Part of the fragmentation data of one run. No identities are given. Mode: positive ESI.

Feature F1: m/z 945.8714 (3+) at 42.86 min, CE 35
mz,intensity
815.8203,291
864.8334,682
893.2516,141
902.5424,999
1187.7019,112
1204.9839,369
1223.0972,174
1296.6976,137
1941.4183,141
1958.3217,124

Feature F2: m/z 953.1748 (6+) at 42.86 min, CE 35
mz,intensity
850.8758,75
892.1592,274
1013.2979,68
1095.0839,139
1098.6633,361
1115.0005,999
1139.7476,86
1959.8619,108
1986.8488,388
1995.8328,133

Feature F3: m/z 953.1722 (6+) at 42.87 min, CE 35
mz,intensity
892.1786,307
1013.0801,160
1094.8771,96
1098.5029,370
1114.9092,999
1139.4441,90
1925.1042,160
1944.1932,142
1983.8763,106
1995.4563,569

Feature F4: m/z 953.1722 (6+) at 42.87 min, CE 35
mz,intensity
850.5410,156
892.0092,285
1012.8704,255
1098.3203,255
1114.8068,999
1942.1549,312
1947.8363,256
1977.1949,203
1993.0979,162
1998.7161,347

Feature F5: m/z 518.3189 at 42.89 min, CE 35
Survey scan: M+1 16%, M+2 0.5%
mz,intensity
187.0164,145
201.0599,113
255.0631,193
300.1528,522
332.2012,541
369.1124,253
387.2641,999
464.2955,102
482.1868,381
500.2502,701

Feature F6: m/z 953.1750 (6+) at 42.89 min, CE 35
mz,intensity
892.1219,267
1012.7947,74
1094.8580,103
1098.4192,340
1114.9269,999
1139.6957,88
1164.3101,82
1213.5461,64
1932.0100,102
1959.9469,88

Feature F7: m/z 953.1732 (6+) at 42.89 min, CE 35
mz,intensity
630.4341,55
850.7531,39
892.2103,296
1012.9873,53
1090.2463,47
1095.0356,87
1098.6016,362
1115.0425,999
1164.2900,42
1961.8448,67

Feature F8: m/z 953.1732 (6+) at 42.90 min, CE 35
mz,intensity
850.4597,125
892.0041,172
895.9030,91
1012.7214,250
1094.6687,93
1098.3842,301
1114.7969,999
1164.3523,103
1213.3445,65
1980.1482,111

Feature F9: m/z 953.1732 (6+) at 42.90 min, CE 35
mz,intensity
630.5809,44
892.2719,249
912.2134,37
1013.1616,45
1095.1328,118
1098.6909,412
1115.0620,999
1139.9259,73
1164.7283,75
1947.9764,69

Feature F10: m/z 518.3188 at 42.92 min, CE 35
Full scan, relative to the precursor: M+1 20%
mz,intensity
186.9715,141
201.0465,103
255.0749,181
300.1768,448
332.1970,544
369.1302,260
387.1755,999
464.2486,95
482.2218,346
500.2986,659

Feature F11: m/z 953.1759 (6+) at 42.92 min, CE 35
mz,intensity
892.1399,199
1013.1758,77
1095.0612,100
1098.4570,236
1114.9331,999
1139.7188,64
1164.2885,64
1213.5289,56
1972.4391,63
1989.5753,268

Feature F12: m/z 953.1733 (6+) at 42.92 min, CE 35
mz,intensity
892.1655,255
896.0078,74
1012.7184,193
1094.8438,122
1098.4006,238
1114.8126,999
1926.9415,193
1943.5514,70
1969.7914,63
1989.9113,63

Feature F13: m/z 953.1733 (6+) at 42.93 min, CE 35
mz,intensity
892.3141,187
1013.3377,67
1090.5894,49
1095.0129,112
1098.6239,313
1115.0105,999
1139.5938,55
1164.5394,68
1989.3230,52
1997.4501,148

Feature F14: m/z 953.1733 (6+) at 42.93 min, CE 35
mz,intensity
892.3443,276
915.7048,38
1013.1419,49
1095.1218,67
1098.7449,328
1115.0754,999
1139.8333,75
1164.5068,61
1213.4052,47
1921.5886,38

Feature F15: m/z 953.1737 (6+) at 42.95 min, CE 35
mz,intensity
630.5532,49
892.3500,267
915.5370,36
1095.0850,95
1098.6703,346
1115.1250,999
1139.8601,69
1164.4243,38
1213.7810,47
1993.8109,35

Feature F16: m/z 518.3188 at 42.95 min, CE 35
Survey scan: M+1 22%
mz,intensity
300.1108,584
332.2061,701
333.2941,287
369.0792,248
387.1673,999
388.2573,636
482.2036,338
483.2310,340
500.2972,875
501.3299,576

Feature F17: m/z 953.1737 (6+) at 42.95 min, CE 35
mz,intensity
630.5808,40
892.3743,247
915.7198,45
1095.1548,99
1098.8042,370
1114.5283,42
1115.2169,999
1140.1589,55
1164.4990,47
1213.6917,59

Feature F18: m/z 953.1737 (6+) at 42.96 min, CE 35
mz,intensity
1865.0125,294
1903.6042,204
1921.9994,391
1948.8575,342
1967.9875,598
1979.7667,252
1981.4349,999
1988.8861,620
1990.9449,592
1998.3118,172

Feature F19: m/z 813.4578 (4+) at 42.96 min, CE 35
mz,intensity
715.7059,93
752.4544,402
780.8336,999
930.3555,98
954.1045,314
1003.0757,464
1040.7642,139
1871.6412,74
1937.4855,69
1942.3894,104

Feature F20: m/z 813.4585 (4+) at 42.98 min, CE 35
mz,intensity
715.7275,139
752.4570,393
780.7773,999
953.9827,215
1003.0933,577
1040.7439,137
1957.2551,211
1969.7682,80
1975.8411,114
1998.7853,146

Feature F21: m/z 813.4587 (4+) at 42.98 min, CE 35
mz,intensity
715.8307,139
752.5608,336
780.9018,999
930.4316,92
954.1776,254
1003.1476,534
1003.8152,43
1040.8677,145
1916.6508,56
1957.3141,52

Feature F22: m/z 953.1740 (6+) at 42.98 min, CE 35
mz,intensity
1012.7518,564
1956.9005,555
1975.6130,663
1980.1691,440
1988.0217,999
1988.8367,380
1990.4348,615
1996.6273,998
1998.7477,482
1999.5706,892

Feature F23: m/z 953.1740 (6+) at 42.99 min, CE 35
mz,intensity
630.5010,56
892.3707,244
1090.7046,54
1095.1470,109
1098.7386,329
1114.5858,88
1115.2004,999
1213.8213,59
1969.3064,55
1987.7599,77

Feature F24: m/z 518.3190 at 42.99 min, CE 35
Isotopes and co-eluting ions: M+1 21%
mz,intensity
300.0856,489
301.2112,266
332.2262,559
333.1850,292
387.1887,999
388.2305,551
482.1412,349
483.2526,279
500.3236,832
501.2941,498

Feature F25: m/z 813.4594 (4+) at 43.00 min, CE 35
mz,intensity
715.8401,128
752.6256,418
780.8996,999
781.9876,45
887.7062,54
930.4827,116
954.1448,261
1003.1302,682
1040.8806,136
1979.1151,43

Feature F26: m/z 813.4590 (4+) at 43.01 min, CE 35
mz,intensity
642.5316,52
715.6927,165
752.4742,435
780.7784,999
930.4536,93
953.9783,258
1003.0363,753
1040.8007,139
1965.6444,52
1981.0101,161

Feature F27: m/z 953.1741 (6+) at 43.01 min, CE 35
mz,intensity
1916.5297,299
1968.5056,427
1969.3920,999
1973.5431,605
1976.1034,571
1985.9508,550
1989.1146,919
1995.7942,457
1997.5497,691
1999.9012,447

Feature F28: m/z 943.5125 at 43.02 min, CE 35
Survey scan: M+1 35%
mz,intensity
567.2819,134
682.3207,212
715.4902,183
778.4229,261
794.4882,711
795.3844,999
812.4398,885
908.4774,133
925.4650,141
926.5283,184

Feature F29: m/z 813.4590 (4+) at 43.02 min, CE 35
mz,intensity
715.9010,124
752.6135,363
780.9861,999
887.7933,58
930.6687,81
954.2020,220
1003.2408,617
1040.9373,144
1922.0082,36
1999.4387,70

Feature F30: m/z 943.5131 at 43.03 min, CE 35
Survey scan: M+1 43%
mz,intensity
585.4037,144
682.3707,190
715.4444,191
778.3813,264
794.4511,910
795.3755,999
812.4232,867
908.5093,117
925.5020,170
926.4449,204

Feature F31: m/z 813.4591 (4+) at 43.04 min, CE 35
mz,intensity
715.8519,165
752.5681,319
780.9212,999
887.7081,44
930.5728,112
954.1363,304
1003.2336,608
1040.9098,135

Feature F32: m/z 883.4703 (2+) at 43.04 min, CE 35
mz,intensity
652.5474,217
707.3777,74
733.9598,303
783.4462,56
810.3815,66
1059.5964,243
1060.6263,51
1303.6853,377
1522.7766,999
1523.8998,82

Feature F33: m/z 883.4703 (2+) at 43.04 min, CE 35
mz,intensity
652.5998,291
707.4588,88
734.1929,388
810.7420,117
1059.6089,237
1060.7472,182
1303.6606,406
1304.7850,184
1522.7235,999
1523.7858,693

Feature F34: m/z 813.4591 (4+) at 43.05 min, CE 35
mz,intensity
716.0012,120
752.6907,282
780.9676,999
782.3610,38
887.8128,58
930.5491,101
954.2322,259
1003.2942,559
1040.6929,55
1041.3109,60

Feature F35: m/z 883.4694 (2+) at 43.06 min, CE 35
mz,intensity
652.5832,291
707.5063,113
734.1239,445
810.7200,99
1059.5708,308
1060.7692,172
1303.7128,435
1304.7904,290
1522.7679,999
1523.7874,763

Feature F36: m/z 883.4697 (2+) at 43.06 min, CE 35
mz,intensity
652.4328,218
707.4391,73
734.0098,290
783.5346,60
810.4966,54
1059.6292,270
1223.6395,55
1303.6826,387
1522.7682,999
1523.8214,114

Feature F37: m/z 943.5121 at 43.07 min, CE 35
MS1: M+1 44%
mz,intensity
567.3661,158
682.3031,166
715.4472,195
778.4327,279
794.4730,848
795.3999,999
812.4474,884
908.4821,161
925.4283,173
926.4997,210

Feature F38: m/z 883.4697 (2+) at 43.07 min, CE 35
mz,intensity
652.3809,227
653.0471,226
734.2535,531
1059.6182,365
1060.6967,215
1303.6984,512
1304.7137,330
1522.8439,999
1523.8353,976
1524.9730,333

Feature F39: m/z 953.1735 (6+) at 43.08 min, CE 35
mz,intensity
892.3470,226
915.7856,42
1095.2335,100
1098.8049,398
1114.5234,41
1115.2119,999
1140.0310,96
1164.6052,56
1213.8491,83

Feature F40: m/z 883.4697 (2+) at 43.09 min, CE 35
mz,intensity
652.3923,250
734.0971,439
783.6777,102
810.7304,130
1059.6050,311
1060.6350,179
1303.6663,457
1304.6918,235
1522.7970,999
1523.8246,718

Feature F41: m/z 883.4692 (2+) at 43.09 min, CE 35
mz,intensity
652.4514,165
707.5043,76
733.9873,278
810.4841,69
1059.6187,252
1060.7039,57
1223.7197,68
1303.6877,405
1522.7881,999
1523.8961,116

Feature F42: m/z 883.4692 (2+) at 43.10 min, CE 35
mz,intensity
652.4233,188
653.0479,196
734.2079,422
1059.6534,289
1060.7174,202
1303.7302,392
1304.7837,270
1522.8276,999
1523.8331,765
1524.8175,247

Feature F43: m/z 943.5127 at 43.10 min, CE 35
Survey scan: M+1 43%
mz,intensity
682.3510,134
715.3668,154
778.4018,217
794.5042,534
795.4349,999
796.4055,255
812.4307,704
813.4208,201
908.4622,124
926.4850,206

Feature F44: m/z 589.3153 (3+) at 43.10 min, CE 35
mz,intensity
244.1148,88
463.2620,42
652.6011,291
712.5705,46
734.1112,235
748.1833,55
753.2141,165
762.1500,999
783.6646,271
810.6869,61

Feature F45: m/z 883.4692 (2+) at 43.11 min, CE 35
mz,intensity
652.6356,342
707.3371,135
734.2253,463
1059.6567,271
1060.6189,169
1303.7227,469
1304.7589,324
1522.8420,999
1523.8223,885
1524.9015,349

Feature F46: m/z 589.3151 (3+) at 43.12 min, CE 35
mz,intensity
244.1096,89
463.2820,41
652.5587,295
712.4572,35
733.9488,234
734.5815,61
753.1025,211
762.0469,999
783.5832,298
810.6377,40

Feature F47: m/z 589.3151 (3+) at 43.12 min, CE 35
mz,intensity
244.1213,93
463.1669,54
652.6393,320
734.1661,250
748.2573,45
753.2565,176
762.1578,999
783.4563,185
784.1360,141
810.6590,48

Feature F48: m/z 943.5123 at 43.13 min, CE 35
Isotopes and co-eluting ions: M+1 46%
mz,intensity
567.3313,120
682.2922,147
715.4227,167
778.4297,234
794.5021,664
795.4107,999
796.4250,226
812.4386,778
813.4791,191
926.4151,211

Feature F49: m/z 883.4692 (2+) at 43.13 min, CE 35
mz,intensity
652.7951,216
734.5240,408
1059.6641,120
1060.6692,221
1303.8270,159
1304.7633,342
1305.7479,144
1522.9073,186
1523.8466,999
1524.8751,433

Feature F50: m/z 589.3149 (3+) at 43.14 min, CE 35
mz,intensity
244.1412,86
530.4490,32
652.4986,252
712.5538,43
734.0660,222
748.0024,41
753.0772,172
762.0575,999
783.5701,301

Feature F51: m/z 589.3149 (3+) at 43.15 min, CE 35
mz,intensity
244.1416,74
463.1196,39
652.6373,230
734.1772,214
748.1839,33
752.8905,85
753.5089,84
762.1495,999
783.6492,250

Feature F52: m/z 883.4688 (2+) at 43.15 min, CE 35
mz,intensity
653.1012,228
734.6202,430
1059.6134,128
1060.6257,232
1303.7052,142
1304.7306,378
1305.7155,135
1522.9348,233
1523.8282,999
1524.8242,501

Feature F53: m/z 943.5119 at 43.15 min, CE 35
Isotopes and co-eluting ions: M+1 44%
mz,intensity
682.3358,184
715.4164,196
778.4393,228
794.6623,999
795.4694,877
796.4095,272
812.4286,849
813.5505,236
908.5012,155
926.4955,191

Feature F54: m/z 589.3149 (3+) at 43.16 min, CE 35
mz,intensity
244.1310,165
463.2062,93
652.6508,387
733.9642,198
734.7145,256
753.2164,261
761.9267,940
762.5834,999
783.4420,220
784.0430,268

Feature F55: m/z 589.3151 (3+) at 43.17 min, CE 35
mz,intensity
244.1298,87
652.4415,209
653.1235,52
712.4366,44
734.1099,253
748.0253,38
753.1912,131
762.0704,999
783.6072,312
810.7700,50

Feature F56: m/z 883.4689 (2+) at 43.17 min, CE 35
mz,intensity
652.8223,221
734.3621,254
735.0853,126
1059.6918,133
1060.6539,205
1304.7474,319
1305.6962,122
1522.8878,207
1523.8445,999
1524.8539,401

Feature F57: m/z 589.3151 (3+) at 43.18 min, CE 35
mz,intensity
244.1306,102
530.6147,46
652.4034,158
653.0847,140
734.2252,276
753.2820,176
762.1960,999
763.0291,122
783.6398,283
784.5118,48

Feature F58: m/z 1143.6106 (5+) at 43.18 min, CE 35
mz,intensity
1032.6473,55
1098.6295,931
1115.0079,999
1213.4838,54
1259.6625,78
1266.3677,65
1292.1812,93
1372.9191,169
1453.9027,102
1486.3513,914

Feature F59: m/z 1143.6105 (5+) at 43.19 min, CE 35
mz,intensity
1098.7305,913
1115.0908,999
1259.7532,99
1373.3092,150
1454.3623,66
1486.0463,390
1486.7970,474
1965.6261,72
1985.3884,142
1991.9108,71

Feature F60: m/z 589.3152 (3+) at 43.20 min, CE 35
mz,intensity
244.1514,88
463.2294,42
652.6734,281
734.2080,235
748.5441,40
753.2086,150
762.1936,999
763.1094,89
783.6882,264
810.7927,66

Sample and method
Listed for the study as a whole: food metagenome, blank sample
Acquired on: LTQ-FT (Thermo Fisher Scientific)
Sample: food: Yogurt; organism: food metagenome
Dataset: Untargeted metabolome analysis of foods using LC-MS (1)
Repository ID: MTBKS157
